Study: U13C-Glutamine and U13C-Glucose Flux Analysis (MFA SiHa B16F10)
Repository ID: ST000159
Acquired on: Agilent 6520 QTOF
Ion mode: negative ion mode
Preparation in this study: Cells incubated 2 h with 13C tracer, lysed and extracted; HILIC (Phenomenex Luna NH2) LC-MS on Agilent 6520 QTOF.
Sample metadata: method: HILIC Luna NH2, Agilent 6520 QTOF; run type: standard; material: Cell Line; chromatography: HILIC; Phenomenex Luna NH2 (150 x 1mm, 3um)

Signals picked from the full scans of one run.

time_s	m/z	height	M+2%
1408	196.999	1.8e3	-
1408	291.104	1.2e3	-
1408	559.814	1.0e3	-
1408	202.061	9.9e2	-
1409	562.839	1.0e3	-
1410	317.896	1.4e3	-
1410	417.874	1.1e3	-
1410	176.939	1.0e3	-
1410	168.968	1.0e3	-
1410	293.050	9.8e2	-
1410	314.987	9.3e2	-
1411	340.903	1.1e3	-
1411	582.816	9.9e2	-
1412	195.039	2.2e3	-
1412	864.741	1.5e3	-
1412	736.771	1.1e3	-
1412	277.126	1.1e3	-
1412	175.960	9.7e2	-
1413	444.952	1.4e3	-
1413	374.858	1.0e3	-
1414	314.887	1.8e3	-
1414	595.809	1.7e3	-
1414	372.968	1.5e3	-
1414	358.001	1.2e3	-
1415	270.943	1.1e3	-
1415	460.967	1.0e3	-
1416	252.926	1.6e3	-
1416	551.821	1.5e3	-
1416	360.941	1.0e3	-
1416	432.269	1.0e3	-
1417	271.093	1.0e3	-
1417	674.799	9.6e2	-
1418	350.915	1.1e3	-
1419	191.024	1.3e3	-
1419	983.003	1.1e3	-
1420	233.049	1.4e3	-
1420	762.768	1.3e3	-
1420	178.987	9.9e2	-
1421	390.970	1.8e3	-
1421	865.743	9.9e2	-
1421	320.892	9.6e2	-
1421	475.304	9.3e2	-
1422	726.789	1.2e3	-
1424	256.964	1.5e3	-
1424	623.826	1.2e3	-
1424	702.801	1.0e3	-
1425	275.113	2.1e3	-
1425	759.771	2.0e3	-
1425	516.826	1.4e3	-
1425	318.152	1.3e3	-
1425	400.870	1.3e3	-
1425	408.887	9.9e2	-
1426	330.912	1.0e3	-
1427	193.058	2.1e3	-
1427	381.907	1.2e3	-
1427	982.999	1.0e3	-
1428	637.788	1.9e3	-
1428	595.808	1.7e3	-
1428	340.902	1.4e3	-
1428	271.097	1.1e3	-
1428	116.968	1.0e3	-
1428	176.944	1.0e3	-
1429	340.982	1.1e3	-
1429	452.824	9.9e2	-
1430	597.823	1.6e3	-
1430	561.818	1.4e3	-
1430	296.889	1.0e3	-
1431	360.937	1.0e3	-
1432	256.963	1.3e3	-
1432	254.916	1.2e3	-
1432	708.778	1.0e3	-
1433	459.833	1.4e3	-
1433	562.828	9.4e2	-
1434	176.938	1.1e3	-
1434	276.933	1.1e3	-
1434	277.126	9.5e2	-
1435	255.237	9.7e2	-
1436	400.865	1.4e3	-
1436	444.952	1.2e3	-
1436	358.002	1.2e3	-
1436	521.980	1.1e3	-
1438	295.893	1.7e3	-
1438	674.798	1.1e3	-
1438	199.002	9.9e2	-
1439	254.911	1.2e3	-
1439	598.826	1.0e3	-
1440	478.842	1.7e3	-
1441	263.109	1.0e3	-
1443	260.923	2.1e3	-
1443	544.848	1.2e3	-
1444	314.888	1.6e3	-
1444	630.799	1.1e3	-
1446	372.965	1.7e3	-
1446	318.153	1.2e3	-
1446	673.783	9.4e2	-
1447	597.827	1.5e3	-
1447	276.880	1.4e3	-
1447	340.901	1.3e3	-
1447	450.945	1.2e3	-
1447	291.106	1.1e3	-
